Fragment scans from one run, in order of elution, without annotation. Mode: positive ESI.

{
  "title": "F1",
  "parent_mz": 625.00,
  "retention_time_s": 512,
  "peaks": [[147.1173, 32], [175.1124, 67], [200.2017, 57], [203.1076, 134], [210.0871, 43], [263.1294, 40], [277.1451, 41], [305.1106, 52], [311.1281, 67], [314.2847, 35], [316.3010, 45], [328.3008, 71], [340.3005, 31], [423.2005, 999], [423.4083, 41], [424.2036, 229], [425.2124, 94], [599.2658, 33], [621.4197, 102], [622.4231, 33]]
}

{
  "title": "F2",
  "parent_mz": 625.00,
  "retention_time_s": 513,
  "peaks": [[88.0764, 59], [102.0921, 49], [175.1127, 52], [200.2021, 446], [201.2052, 66], [203.1074, 107], [210.0874, 47], [282.2224, 46], [305.1108, 72], [311.1279, 102], [314.2856, 66], [316.3010, 69], [326.2856, 45], [328.3010, 112], [340.3005, 49], [423.2007, 999], [424.2039, 208], [425.2136, 127], [547.3466, 52], [599.2670, 48], [621.4203, 152], [622.4238, 47]]
}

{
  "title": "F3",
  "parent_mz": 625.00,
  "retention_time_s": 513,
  "peaks": [[88.0764, 171], [102.0920, 144], [116.1073, 55], [200.2022, 999], [201.2050, 182], [203.1073, 35], [282.2224, 37], [305.1106, 48], [311.1276, 75], [314.2851, 57], [316.3007, 58], [326.2851, 37], [328.3011, 92], [330.3155, 34], [340.3012, 46], [423.2003, 400], [424.2033, 81], [425.2147, 92], [429.1896, 76], [547.3469, 55], [599.2654, 36], [621.4194, 122]]
}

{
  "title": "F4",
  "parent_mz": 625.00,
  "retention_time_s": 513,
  "peaks": [[74.0607, 34], [88.0764, 236], [102.0921, 197], [116.1076, 72], [200.2024, 999], [201.2064, 126], [311.1276, 47], [314.2855, 34], [316.3007, 34], [328.3007, 58], [423.2007, 155], [424.2039, 31], [425.2159, 62], [429.1897, 111], [547.3467, 40], [621.4196, 72]]
}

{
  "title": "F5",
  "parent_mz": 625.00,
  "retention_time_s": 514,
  "peaks": [[88.0762, 174], [102.0920, 150], [116.1077, 58], [200.2018, 999], [201.2037, 106], [219.1750, 34], [423.2001, 97], [425.2151, 34], [429.1896, 90], [621.4196, 32]]
}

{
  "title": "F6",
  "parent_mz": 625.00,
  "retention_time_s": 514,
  "peaks": [[88.0763, 142], [102.0920, 121], [116.1076, 47], [200.2018, 999], [201.2054, 129], [219.1752, 36], [423.2003, 137], [429.1894, 75]]
}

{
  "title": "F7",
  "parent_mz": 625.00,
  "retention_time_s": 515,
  "peaks": [[88.0763, 136], [102.0920, 112], [116.1076, 43], [200.2022, 999], [201.2052, 130], [219.1750, 33], [423.2003, 239], [424.2034, 50], [425.2130, 32], [429.1892, 70]]
}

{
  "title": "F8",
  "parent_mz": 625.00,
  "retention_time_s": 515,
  "peaks": [[88.0763, 118], [102.0920, 100], [116.1076, 39], [200.2021, 999], [201.2052, 129], [330.3354, 41], [423.2004, 355], [424.2035, 82], [425.2123, 39], [429.1896, 58], [509.2372, 41]]
}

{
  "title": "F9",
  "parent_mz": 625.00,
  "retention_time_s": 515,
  "peaks": [[88.0762, 99], [102.0920, 85], [116.1077, 32], [200.2018, 999], [201.2062, 135], [203.1073, 34], [330.3354, 42], [423.2005, 465], [424.2034, 115], [425.2118, 48], [429.1895, 51], [509.2374, 60]]
}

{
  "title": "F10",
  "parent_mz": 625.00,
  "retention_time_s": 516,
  "peaks": [[88.0762, 125], [102.0920, 102], [116.1077, 38], [175.1124, 50], [200.2021, 717], [201.2051, 123], [203.1074, 81], [210.0871, 61], [314.2849, 30], [316.3005, 45], [328.3005, 55], [330.3331, 74], [340.3002, 30], [423.2004, 999], [423.4081, 41], [424.2036, 241], [425.2123, 117], [429.1895, 75], [509.2373, 150], [510.2406, 37], [547.3463, 37]]
}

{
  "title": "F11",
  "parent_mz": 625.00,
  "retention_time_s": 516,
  "peaks": [[88.0763, 63], [102.0919, 58], [175.1122, 44], [200.2018, 520], [201.2051, 72], [203.1076, 80], [210.0871, 65], [314.2852, 38], [316.3006, 54], [328.3004, 78], [330.3268, 69], [339.1937, 37], [340.3005, 40], [381.2650, 39], [423.2001, 999], [424.2033, 214], [425.2131, 148], [429.1900, 77], [496.2643, 55], [509.2373, 215], [510.2410, 55], [547.3460, 39]]
}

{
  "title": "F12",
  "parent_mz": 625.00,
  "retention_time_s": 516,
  "peaks": [[200.2018, 336], [203.1074, 86], [210.0871, 85], [314.2847, 65], [316.3014, 93], [328.3011, 135], [330.3205, 86], [339.1932, 66], [340.3011, 70], [342.3167, 63], [343.1324, 64], [381.2654, 59], [423.2003, 999], [424.2033, 205], [425.2150, 247], [429.1903, 155], [496.2649, 129], [496.7674, 59], [507.3814, 69], [509.2375, 415], [510.2406, 103], [547.3471, 59]]
}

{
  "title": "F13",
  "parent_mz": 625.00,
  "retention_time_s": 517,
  "peaks": [[200.2022, 301], [210.0876, 137], [286.3113, 126], [314.2851, 156], [316.3011, 198], [328.3010, 311], [330.3185, 210], [331.2643, 139], [337.1158, 166], [340.3009, 158], [342.3161, 140], [343.1328, 253], [389.2674, 233], [423.2003, 999], [424.2032, 202], [425.2158, 490], [428.3377, 133], [429.1901, 474], [496.2658, 253], [507.3806, 215], [509.2370, 914], [510.2410, 217]]
}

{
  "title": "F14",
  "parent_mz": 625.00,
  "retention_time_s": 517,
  "peaks": [[135.0812, 196], [314.2851, 209], [316.3011, 283], [328.3011, 432], [330.3164, 247], [331.2642, 296], [337.1154, 332], [340.3006, 221], [342.3166, 200], [343.1327, 517], [389.2672, 501], [423.2006, 570], [425.2152, 576], [428.3376, 251], [429.1898, 788], [430.1966, 200], [496.2656, 208], [507.3809, 251], [509.2373, 999], [510.2412, 251], [518.2780, 232], [591.4008, 233]]
}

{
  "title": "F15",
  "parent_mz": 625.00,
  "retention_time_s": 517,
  "peaks": [[105.0703, 240], [135.0809, 357], [303.2700, 265], [314.2849, 255], [316.3003, 340], [328.3006, 516], [330.3162, 270], [331.2644, 400], [337.1156, 501], [340.3010, 283], [343.1326, 754], [345.1857, 240], [378.1422, 259], [389.2673, 640], [423.1992, 430], [425.2158, 700], [428.3380, 393], [429.1901, 999], [509.2371, 905], [518.2781, 513], [518.7790, 273], [591.4008, 342]]
}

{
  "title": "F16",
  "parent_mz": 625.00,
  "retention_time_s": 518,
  "peaks": [[105.0702, 308], [135.0814, 509], [314.2844, 278], [316.3004, 402], [328.3005, 588], [330.3163, 342], [331.2637, 354], [337.1155, 609], [340.2999, 331], [342.3162, 313], [343.1324, 999], [345.1855, 378], [378.1425, 308], [389.2666, 588], [423.2002, 520], [425.2149, 940], [428.3387, 430], [429.1895, 944], [509.2380, 807], [518.2782, 754], [518.7800, 391], [591.4001, 455]]
}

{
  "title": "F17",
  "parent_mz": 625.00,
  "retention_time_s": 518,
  "peaks": [[105.0703, 266], [135.0812, 428], [242.2847, 254], [314.2846, 280], [316.3008, 351], [328.3005, 518], [330.3161, 247], [337.1152, 531], [340.3007, 288], [342.3158, 258], [343.1324, 836], [345.1859, 305], [378.1422, 272], [389.2663, 298], [423.1995, 709], [425.2154, 999], [428.3383, 301], [429.1895, 591], [509.2371, 634], [518.2773, 563], [518.7800, 339], [591.4009, 435]]
}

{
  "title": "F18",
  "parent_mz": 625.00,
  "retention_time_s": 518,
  "peaks": [[105.0704, 226], [135.0811, 260], [210.0873, 211], [242.2844, 194], [314.2847, 232], [316.3005, 271], [328.3007, 427], [337.1152, 463], [340.2998, 237], [342.3157, 211], [343.1325, 665], [378.1422, 219], [423.1999, 999], [424.2036, 212], [425.2149, 874], [426.2184, 186], [429.1893, 290], [509.2373, 622], [518.2767, 278], [540.2911, 293], [555.3799, 187], [591.4008, 351]]
}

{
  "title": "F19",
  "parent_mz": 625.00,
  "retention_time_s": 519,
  "peaks": [[105.0706, 155], [210.0869, 117], [314.2849, 147], [316.3009, 168], [328.3013, 296], [337.1156, 309], [340.3015, 152], [342.3159, 125], [343.1324, 411], [357.1681, 123], [378.1417, 126], [423.1999, 999], [424.2038, 207], [425.2149, 564], [429.1886, 136], [452.2388, 119], [509.2373, 482], [510.2414, 120], [511.2513, 154], [540.2906, 331], [540.7924, 169], [591.4009, 168]]
}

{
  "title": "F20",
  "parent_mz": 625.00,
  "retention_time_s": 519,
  "peaks": [[105.0709, 141], [210.0872, 88], [314.2860, 104], [316.3008, 127], [328.3011, 205], [337.1159, 235], [340.3023, 113], [342.3159, 91], [343.1327, 314], [357.1676, 184], [359.2417, 128], [378.1433, 98], [423.2001, 999], [424.2036, 211], [425.2150, 412], [426.2200, 92], [429.1894, 127], [452.2389, 157], [509.2375, 367], [511.2523, 277], [540.2911, 294], [540.7930, 154]]
}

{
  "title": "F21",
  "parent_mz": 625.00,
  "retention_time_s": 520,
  "peaks": [[105.0702, 128], [189.0914, 86], [282.2216, 83], [314.2845, 95], [316.3010, 110], [328.3004, 181], [337.1152, 205], [340.3019, 100], [342.3159, 85], [343.1325, 280], [357.1681, 241], [359.2412, 150], [423.1999, 999], [424.2032, 211], [425.2141, 315], [429.1895, 152], [452.2391, 150], [509.2368, 284], [511.2522, 561], [512.2560, 141], [540.2906, 211], [540.7925, 108]]
}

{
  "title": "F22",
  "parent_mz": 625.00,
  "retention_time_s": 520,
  "peaks": [[105.0702, 116], [282.2221, 85], [314.2851, 85], [316.3005, 101], [328.3010, 184], [337.1158, 210], [340.3050, 119], [342.3159, 90], [343.1324, 267], [357.1683, 251], [359.2406, 123], [423.1997, 999], [424.2033, 217], [425.2141, 282], [429.1889, 182], [452.2381, 117], [509.2371, 196], [511.2526, 960], [512.2562, 240], [540.2908, 122], [562.3035, 147], [562.8058, 87]]
}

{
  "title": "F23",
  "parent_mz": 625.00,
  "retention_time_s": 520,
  "peaks": [[105.0704, 93], [144.1390, 83], [282.2219, 73], [316.3005, 82], [328.3008, 132], [337.1155, 156], [340.3050, 83], [342.3159, 71], [343.1324, 192], [357.1680, 153], [359.2401, 71], [423.1998, 787], [424.2031, 163], [425.2140, 187], [429.1897, 140], [474.2511, 71], [509.2367, 97], [511.2523, 999], [512.2558, 244], [544.3101, 119], [562.3039, 171], [562.8060, 102]]
}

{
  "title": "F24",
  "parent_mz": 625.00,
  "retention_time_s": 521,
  "peaks": [[105.0704, 80], [144.1391, 71], [282.2216, 60], [316.3012, 65], [328.3005, 109], [337.1149, 132], [340.3019, 65], [342.3157, 61], [343.1320, 159], [357.1681, 73], [365.1968, 58], [423.1998, 693], [424.2038, 150], [425.2139, 138], [429.1896, 87], [474.2519, 109], [509.2370, 60], [511.2523, 999], [512.2561, 241], [544.3096, 130], [562.3040, 159], [562.8047, 86]]
}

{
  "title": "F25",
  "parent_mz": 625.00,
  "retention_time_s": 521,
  "peaks": [[105.0704, 77], [189.0915, 58], [282.2226, 67], [316.3007, 58], [328.3007, 104], [337.1153, 122], [340.3018, 56], [342.3164, 61], [343.1325, 150], [365.1971, 58], [423.2002, 675], [424.2037, 133], [425.2142, 126], [429.1905, 56], [474.2518, 136], [474.7535, 69], [511.2528, 999], [512.2559, 245], [544.3113, 108], [562.3051, 109], [562.8062, 63], [584.3171, 71]]
}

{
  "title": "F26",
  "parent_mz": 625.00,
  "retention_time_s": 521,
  "peaks": [[105.0705, 74], [282.2222, 62], [305.1766, 53], [316.3011, 55], [328.3009, 94], [337.1152, 110], [340.3012, 58], [342.3169, 57], [343.1324, 143], [365.1966, 55], [423.2002, 604], [424.2035, 122], [425.2144, 130], [474.2527, 132], [474.7530, 65], [509.2377, 60], [511.2527, 999], [512.2567, 242], [544.3109, 66], [562.3057, 61], [584.3182, 116], [584.8201, 66]]
}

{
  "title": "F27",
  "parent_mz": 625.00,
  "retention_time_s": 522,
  "peaks": [[105.0705, 74], [282.2217, 66], [304.3015, 46], [305.1759, 49], [316.3014, 55], [328.3008, 93], [337.1156, 105], [340.3011, 52], [342.3167, 55], [343.1323, 123], [365.1966, 58], [423.2001, 500], [424.2035, 103], [425.2145, 120], [474.2519, 86], [496.2648, 79], [509.2379, 52], [511.2525, 999], [512.2565, 245], [513.2581, 49], [584.3178, 142], [584.8187, 82]]
}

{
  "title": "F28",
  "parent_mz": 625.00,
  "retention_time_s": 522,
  "peaks": [[105.0705, 71], [282.2219, 65], [304.3014, 51], [305.1763, 49], [316.3003, 53], [328.3008, 95], [337.1158, 99], [340.3004, 48], [342.3172, 57], [343.1327, 106], [365.1967, 55], [423.2005, 373], [424.2037, 79], [425.2151, 109], [496.2656, 160], [496.7672, 87], [509.2386, 50], [511.2530, 999], [512.2562, 238], [584.3185, 136], [584.8196, 75], [606.3319, 49]]
}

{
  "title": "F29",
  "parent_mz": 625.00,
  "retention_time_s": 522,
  "peaks": [[105.0702, 80], [282.2227, 79], [298.3481, 84], [316.3012, 60], [328.3008, 104], [337.1151, 82], [340.3004, 58], [342.3158, 59], [343.1323, 101], [365.1964, 49], [423.1998, 261], [424.2042, 55], [425.2147, 100], [496.2652, 238], [496.7666, 125], [511.2523, 999], [512.2558, 256], [513.2585, 48], [584.3171, 100], [584.8185, 49], [606.3300, 110], [606.8331, 65]]
}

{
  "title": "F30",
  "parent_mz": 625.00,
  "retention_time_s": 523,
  "peaks": [[105.0704, 75], [282.2225, 85], [298.3482, 93], [316.3008, 60], [328.3011, 103], [330.3160, 49], [337.1155, 66], [340.3001, 53], [342.3164, 59], [343.1332, 82], [365.1969, 47], [423.2002, 207], [425.2154, 80], [496.2655, 242], [496.7672, 126], [511.2528, 999], [512.2564, 245], [513.2595, 53], [518.2780, 53], [584.3176, 49], [606.3305, 156], [606.8317, 87]]
}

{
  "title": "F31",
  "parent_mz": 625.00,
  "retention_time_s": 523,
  "peaks": [[105.0704, 68], [282.2223, 79], [298.3482, 61], [316.3006, 53], [328.3010, 91], [330.3167, 48], [337.1164, 48], [340.3009, 55], [342.3159, 67], [343.1330, 58], [423.2001, 224], [425.2155, 69], [496.2654, 151], [496.7666, 69], [509.2381, 55], [511.2529, 999], [512.2562, 248], [513.2583, 51], [518.2785, 130], [518.7795, 62], [606.3310, 142], [606.8322, 82]]
}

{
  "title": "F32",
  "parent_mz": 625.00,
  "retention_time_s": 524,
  "peaks": [[105.0706, 63], [282.2224, 74], [314.2849, 44], [316.3008, 50], [328.3015, 87], [330.3158, 46], [340.3013, 52], [342.3164, 74], [365.1967, 44], [423.2003, 285], [424.2034, 54], [425.2136, 61], [496.2647, 73], [509.2381, 86], [511.2525, 999], [512.2565, 244], [513.2589, 47], [518.2782, 223], [518.7795, 116], [519.2821, 44], [606.3301, 88], [606.8326, 50]]
}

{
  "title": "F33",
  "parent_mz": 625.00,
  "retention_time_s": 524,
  "peaks": [[105.0707, 66], [282.2224, 69], [304.3017, 82], [314.2854, 44], [316.3007, 57], [328.3012, 85], [330.3167, 46], [340.3012, 54], [342.3166, 83], [365.1967, 41], [413.1943, 43], [423.2004, 322], [424.2039, 65], [425.2145, 53], [509.2377, 126], [511.2529, 999], [512.2564, 247], [513.2592, 49], [518.2780, 281], [518.7801, 140], [519.2815, 52], [606.3307, 46]]
}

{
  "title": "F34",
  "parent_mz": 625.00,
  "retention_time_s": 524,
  "peaks": [[105.0705, 76], [282.2223, 70], [304.3007, 131], [314.2845, 52], [316.3002, 56], [328.3005, 89], [330.3174, 54], [340.3007, 59], [342.3166, 106], [413.1938, 62], [423.1998, 320], [424.2043, 66], [425.2138, 58], [509.2373, 174], [510.2414, 48], [511.2526, 999], [512.2566, 253], [513.2596, 46], [518.2781, 274], [518.7797, 147], [519.2812, 56], [540.2913, 82]]
}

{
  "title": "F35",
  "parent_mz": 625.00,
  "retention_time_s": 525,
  "peaks": [[105.0706, 94], [282.2225, 100], [304.3008, 201], [314.2852, 69], [316.3008, 74], [328.3006, 124], [330.3160, 70], [340.3011, 82], [342.3161, 147], [351.1810, 67], [413.1953, 84], [423.2004, 305], [425.2152, 78], [509.2369, 260], [510.2414, 68], [511.2525, 999], [512.2566, 240], [518.2783, 253], [518.7804, 135], [540.2916, 263], [540.7923, 135], [589.3582, 68]]
}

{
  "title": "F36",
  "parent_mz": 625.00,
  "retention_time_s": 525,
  "peaks": [[105.0704, 135], [282.2219, 134], [304.3010, 235], [314.2857, 101], [316.3014, 118], [328.3002, 176], [330.3161, 122], [340.3007, 120], [342.3164, 197], [351.1793, 220], [413.1959, 103], [423.2002, 300], [425.2155, 114], [509.2368, 384], [510.2406, 97], [511.2520, 999], [512.2560, 251], [518.2773, 178], [518.7800, 100], [540.2912, 641], [540.7925, 352], [541.2937, 128]]
}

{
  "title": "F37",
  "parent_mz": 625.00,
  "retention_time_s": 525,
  "peaks": [[105.0703, 169], [279.0948, 100], [282.2229, 150], [304.3009, 167], [314.2850, 113], [316.3007, 127], [328.3015, 220], [330.3166, 135], [340.3011, 145], [342.3166, 205], [351.1790, 450], [401.1748, 106], [423.2008, 272], [425.2159, 130], [509.2373, 427], [510.2415, 104], [511.2525, 999], [512.2557, 249], [540.2909, 831], [540.7932, 452], [541.2944, 174], [562.3049, 116]]
}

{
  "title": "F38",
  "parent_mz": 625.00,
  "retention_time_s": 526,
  "peaks": [[105.0703, 127], [187.1128, 98], [282.2224, 126], [314.2850, 92], [316.3004, 119], [328.3006, 173], [330.3163, 116], [340.3000, 128], [342.3163, 161], [351.1787, 586], [352.1821, 100], [357.1684, 92], [423.2009, 245], [425.2159, 102], [509.2371, 313], [511.2525, 999], [512.2563, 259], [540.2915, 538], [540.7924, 295], [541.2944, 105], [562.3038, 260], [562.8058, 153]]
}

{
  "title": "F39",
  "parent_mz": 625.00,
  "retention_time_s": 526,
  "peaks": [[105.0707, 106], [187.1128, 124], [279.0948, 74], [282.2230, 99], [314.2855, 71], [316.3011, 99], [328.3011, 149], [330.3161, 88], [340.3004, 101], [342.3163, 120], [351.1793, 514], [352.1829, 93], [357.1676, 133], [423.2010, 208], [509.2378, 227], [511.2529, 999], [512.2565, 245], [540.2916, 246], [540.7934, 130], [562.3048, 413], [562.8064, 239], [563.3082, 97]]
}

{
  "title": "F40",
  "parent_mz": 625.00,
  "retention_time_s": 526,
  "peaks": [[105.0707, 97], [187.1128, 137], [282.2221, 79], [314.2852, 66], [316.3006, 89], [328.3005, 123], [330.3159, 78], [337.1161, 108], [340.3010, 93], [342.3161, 107], [343.1331, 122], [351.1790, 399], [352.1822, 68], [357.1681, 167], [423.2004, 183], [509.2374, 235], [511.2527, 999], [512.2566, 247], [540.2918, 107], [562.3043, 486], [562.8060, 259], [563.3078, 102]]
}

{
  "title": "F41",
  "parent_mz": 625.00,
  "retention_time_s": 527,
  "peaks": [[105.0706, 102], [187.1127, 137], [282.2217, 102], [316.3011, 110], [328.3011, 146], [330.3166, 105], [337.1160, 209], [340.3011, 117], [342.3163, 128], [343.1325, 260], [351.1792, 299], [357.1682, 207], [423.2005, 183], [509.2378, 355], [510.2416, 94], [511.2527, 999], [512.2567, 238], [562.3045, 513], [562.8063, 289], [563.3074, 109], [584.3177, 163], [584.8196, 92]]
}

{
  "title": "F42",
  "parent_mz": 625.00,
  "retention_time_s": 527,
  "peaks": [[105.0710, 140], [187.1129, 129], [282.2224, 152], [316.3013, 152], [328.3017, 231], [330.3166, 157], [337.1158, 409], [340.3005, 165], [342.3165, 214], [343.1326, 477], [351.1793, 221], [357.1678, 241], [423.2008, 234], [509.2375, 612], [510.2417, 153], [511.2528, 999], [512.2561, 253], [562.3051, 483], [562.8064, 260], [563.3062, 127], [584.3176, 481], [584.8196, 280]]
}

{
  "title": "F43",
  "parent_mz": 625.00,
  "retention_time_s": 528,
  "peaks": [[165.0711, 195], [279.0951, 180], [282.2227, 220], [316.3001, 223], [328.3008, 318], [330.3165, 233], [337.1154, 675], [340.3013, 219], [342.3154, 299], [343.1323, 808], [357.1683, 235], [423.2001, 302], [509.2376, 999], [510.2409, 225], [511.2527, 987], [512.2559, 252], [539.2986, 189], [562.3043, 347], [562.8055, 181], [584.3176, 954], [584.8191, 597], [585.3206, 244]]
}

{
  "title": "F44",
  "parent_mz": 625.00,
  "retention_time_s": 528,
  "peaks": [[165.0705, 220], [201.0477, 187], [282.2224, 257], [304.3007, 238], [316.3019, 205], [328.3006, 337], [329.1742, 211], [330.3161, 221], [337.1154, 719], [340.3002, 232], [342.3166, 314], [343.1327, 760], [389.2668, 256], [423.1997, 272], [509.2373, 926], [510.2408, 228], [511.2524, 913], [512.2559, 217], [584.3176, 999], [584.8192, 592], [585.3203, 246], [606.3304, 245]]
}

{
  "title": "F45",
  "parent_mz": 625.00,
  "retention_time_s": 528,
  "peaks": [[165.0710, 178], [282.2227, 250], [304.3003, 263], [316.3001, 172], [328.3006, 260], [329.1735, 206], [330.3158, 198], [337.1157, 519], [340.3001, 190], [342.3161, 294], [343.1325, 653], [351.1794, 236], [389.2673, 373], [423.2004, 220], [509.2375, 738], [510.2421, 185], [511.2523, 999], [512.2562, 253], [584.3179, 607], [584.8195, 367], [606.3304, 462], [606.8323, 283]]
}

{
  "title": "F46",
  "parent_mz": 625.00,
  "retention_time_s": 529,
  "peaks": [[282.2220, 164], [304.3004, 195], [328.3008, 174], [329.1740, 145], [330.3163, 141], [331.2643, 135], [337.1155, 314], [340.3005, 136], [342.3157, 207], [343.1325, 388], [351.1789, 281], [357.1679, 144], [389.2672, 318], [423.1999, 128], [509.2367, 507], [511.2525, 999], [512.2560, 245], [584.3170, 237], [584.8193, 136], [606.3302, 486], [606.8316, 298], [607.3326, 135]]
}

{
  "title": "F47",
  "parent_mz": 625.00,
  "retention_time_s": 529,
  "peaks": [[282.2215, 115], [304.3008, 129], [316.3011, 90], [327.1588, 130], [328.3001, 129], [330.3156, 106], [331.2635, 79], [337.1158, 185], [340.3000, 105], [342.3163, 151], [343.1324, 233], [351.1794, 317], [357.1685, 140], [389.2664, 180], [423.1993, 90], [509.2372, 405], [510.2405, 107], [511.2525, 999], [512.2568, 256], [606.3304, 368], [606.8319, 229], [607.3340, 100]]
}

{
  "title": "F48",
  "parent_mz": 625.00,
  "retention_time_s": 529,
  "peaks": [[128.0628, 79], [143.0860, 74], [213.1284, 65], [282.2224, 83], [316.3006, 64], [327.1580, 216], [328.3006, 90], [330.3163, 72], [337.1155, 113], [340.3013, 79], [342.3166, 121], [343.1324, 147], [351.1795, 246], [357.1678, 111], [389.2667, 81], [423.1996, 72], [509.2375, 327], [510.2402, 77], [511.2525, 999], [512.2558, 238], [606.3302, 189], [606.8330, 121]]
}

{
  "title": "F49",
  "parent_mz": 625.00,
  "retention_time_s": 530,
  "peaks": [[128.0625, 94], [143.0861, 102], [195.1169, 59], [213.1284, 91], [282.2225, 58], [327.1577, 322], [328.1610, 58], [328.3012, 76], [330.3168, 61], [337.1157, 70], [340.3007, 65], [342.3167, 89], [343.1323, 93], [351.1792, 180], [357.1675, 76], [423.1997, 77], [509.2374, 245], [510.2408, 65], [511.2527, 999], [512.2565, 242], [606.3310, 97], [606.8320, 55]]
}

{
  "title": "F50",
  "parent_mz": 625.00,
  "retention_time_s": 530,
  "peaks": [[128.0626, 122], [143.0862, 132], [165.0708, 55], [185.1324, 55], [195.1169, 73], [213.1283, 102], [282.2227, 47], [316.3007, 51], [327.1578, 403], [328.1608, 71], [328.3012, 71], [330.3163, 51], [340.3009, 53], [342.3162, 70], [343.1322, 57], [351.1799, 113], [423.2001, 74], [509.2370, 188], [511.2524, 999], [512.2559, 247], [513.2583, 49], [614.3507, 81]]
}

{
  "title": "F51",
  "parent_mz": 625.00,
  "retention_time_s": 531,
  "peaks": [[127.0550, 47], [128.0624, 132], [143.0862, 146], [165.0709, 61], [185.1318, 61], [195.1171, 84], [213.1282, 119], [316.3007, 45], [327.1577, 445], [328.1614, 84], [328.3026, 77], [330.3165, 57], [340.3007, 55], [342.3162, 76], [351.1796, 72], [423.2000, 80], [509.2372, 143], [511.2524, 999], [512.2560, 238], [513.2590, 48], [614.3517, 141], [615.3578, 46]]
}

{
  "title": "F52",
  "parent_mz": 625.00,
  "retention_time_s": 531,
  "peaks": [[128.0630, 149], [143.0864, 163], [165.0711, 69], [185.1320, 67], [195.1172, 89], [213.1283, 118], [261.1869, 59], [316.3007, 55], [327.1579, 465], [328.1614, 83], [328.3039, 91], [330.3171, 69], [340.3006, 62], [342.3164, 92], [351.1800, 55], [403.2459, 86], [423.2004, 84], [509.2370, 129], [511.2529, 999], [512.2563, 245], [614.3522, 180], [615.3555, 63]]
}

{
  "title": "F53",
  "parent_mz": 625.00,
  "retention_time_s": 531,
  "peaks": [[128.0624, 130], [143.0860, 141], [165.0706, 65], [195.1172, 75], [213.1284, 108], [261.1858, 195], [284.2377, 63], [316.3010, 62], [327.1581, 437], [328.1613, 77], [328.3037, 111], [330.3166, 78], [340.3010, 73], [342.3162, 105], [403.2466, 280], [404.2504, 68], [423.2004, 81], [509.2380, 148], [511.2525, 999], [512.2555, 247], [614.3519, 166], [615.3576, 59]]
}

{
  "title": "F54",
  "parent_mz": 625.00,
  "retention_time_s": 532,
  "peaks": [[128.0624, 108], [143.0861, 90], [195.1171, 56], [213.1283, 71], [261.1862, 356], [262.1889, 54], [294.2229, 53], [316.3008, 57], [327.1579, 339], [328.1618, 62], [328.3036, 97], [330.3165, 78], [340.3004, 64], [342.3170, 110], [403.2468, 519], [404.2502, 117], [423.2007, 64], [437.2153, 76], [509.2382, 158], [511.2527, 999], [512.2567, 253], [614.3530, 90]]
}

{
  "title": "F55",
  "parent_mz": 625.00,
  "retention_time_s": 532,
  "peaks": [[128.0625, 84], [143.0859, 59], [213.1280, 45], [261.1858, 372], [262.1894, 64], [282.2225, 45], [291.1621, 41], [316.3002, 52], [327.1575, 336], [328.1612, 62], [328.3015, 75], [330.3166, 61], [340.3006, 54], [342.3163, 87], [351.1804, 43], [403.2464, 537], [404.2494, 117], [437.2143, 134], [509.2376, 153], [511.2524, 999], [512.2563, 250], [513.2576, 50]]
}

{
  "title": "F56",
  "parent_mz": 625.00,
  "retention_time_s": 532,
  "peaks": [[128.0626, 105], [143.0860, 59], [213.1292, 39], [261.1858, 292], [262.1911, 55], [291.1614, 39], [316.3007, 41], [327.1577, 409], [328.1609, 79], [328.3019, 58], [330.3172, 53], [340.3022, 42], [342.3163, 73], [351.1802, 62], [403.2466, 400], [404.2498, 93], [437.2152, 199], [438.2184, 43], [509.2379, 132], [511.2527, 999], [512.2566, 245], [513.2588, 52]]
}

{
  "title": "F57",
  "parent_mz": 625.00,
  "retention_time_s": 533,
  "peaks": [[115.0547, 39], [127.0544, 44], [128.0625, 128], [143.0862, 73], [226.0974, 43], [261.1859, 185], [291.1626, 44], [327.1578, 548], [328.1611, 100], [328.3022, 54], [330.3165, 49], [340.3011, 42], [342.3159, 71], [351.1801, 81], [403.2467, 237], [404.2496, 52], [437.2149, 289], [438.2196, 65], [509.2375, 126], [511.2527, 999], [512.2560, 238], [513.2585, 47]]
}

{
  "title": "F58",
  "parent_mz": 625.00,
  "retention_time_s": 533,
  "peaks": [[115.0553, 54], [127.0545, 58], [128.0628, 185], [143.0864, 98], [226.0972, 54], [261.1864, 104], [283.2642, 75], [291.1632, 49], [327.1580, 767], [328.1615, 144], [328.3021, 58], [330.3170, 58], [333.1483, 58], [342.3169, 90], [351.1803, 106], [403.2465, 134], [437.2160, 419], [438.2194, 92], [509.2376, 122], [511.2531, 999], [512.2565, 244], [513.2602, 45]]
}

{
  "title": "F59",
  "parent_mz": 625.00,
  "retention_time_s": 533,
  "peaks": [[115.0547, 76], [127.0549, 79], [128.0624, 229], [129.0688, 71], [143.0860, 124], [155.0858, 62], [165.0706, 74], [199.1129, 72], [283.2645, 252], [327.1578, 991], [328.1613, 187], [328.3008, 68], [330.3158, 68], [333.1476, 86], [342.3161, 104], [351.1794, 131], [403.2458, 65], [437.2155, 586], [438.2193, 128], [509.2376, 127], [511.2528, 999], [512.2559, 238]]
}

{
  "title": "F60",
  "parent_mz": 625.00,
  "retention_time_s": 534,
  "peaks": [[115.0549, 85], [127.0548, 87], [128.0627, 222], [129.0696, 82], [143.0863, 118], [155.0862, 95], [165.0712, 108], [199.1131, 111], [283.2642, 399], [284.2671, 71], [327.1580, 999], [328.1617, 188], [330.3166, 71], [333.1480, 82], [342.3163, 110], [351.1804, 104], [402.3596, 97], [437.2156, 598], [438.2189, 128], [509.2375, 93], [511.2530, 855], [512.2562, 216]]
}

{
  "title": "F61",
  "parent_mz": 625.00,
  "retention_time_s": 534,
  "peaks": [[115.0551, 99], [127.0546, 81], [128.0626, 225], [129.0695, 102], [143.0864, 124], [155.0858, 129], [165.0716, 148], [181.1015, 95], [199.1129, 165], [283.2644, 468], [284.2667, 93], [327.1577, 999], [328.1608, 176], [330.3168, 85], [342.3167, 118], [351.1783, 86], [367.1535, 80], [402.3589, 123], [437.2154, 610], [438.2189, 134], [511.2529, 981], [512.2570, 243]]
}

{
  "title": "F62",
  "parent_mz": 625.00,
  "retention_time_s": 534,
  "peaks": [[115.0546, 74], [128.0624, 162], [129.0696, 89], [143.0856, 80], [155.0863, 121], [165.0719, 131], [181.1019, 88], [199.1127, 150], [246.1287, 79], [283.2643, 314], [327.1578, 751], [328.1609, 130], [328.3004, 73], [330.3165, 77], [342.3163, 117], [367.1529, 127], [402.3597, 84], [437.2148, 488], [438.2183, 110], [439.2289, 79], [511.2528, 999], [512.2563, 252]]
}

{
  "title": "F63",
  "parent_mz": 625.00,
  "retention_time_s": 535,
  "peaks": [[128.0627, 110], [129.0699, 60], [155.0866, 79], [165.0718, 95], [181.1017, 62], [199.1129, 104], [246.1284, 79], [283.2641, 163], [327.1580, 474], [328.1617, 86], [328.3014, 72], [330.3160, 70], [340.3010, 62], [342.3167, 124], [351.1801, 67], [361.1371, 94], [367.1539, 177], [437.2132, 369], [438.2170, 79], [439.2304, 94], [511.2530, 999], [512.2565, 245]]
}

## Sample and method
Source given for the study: cover crops
Preparation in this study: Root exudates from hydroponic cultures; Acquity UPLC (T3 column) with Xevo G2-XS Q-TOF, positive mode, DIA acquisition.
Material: root exudate
Setting: hydroponic
Method: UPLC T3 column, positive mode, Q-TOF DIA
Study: CoverCrop RootExudates LCMS/MS DIA
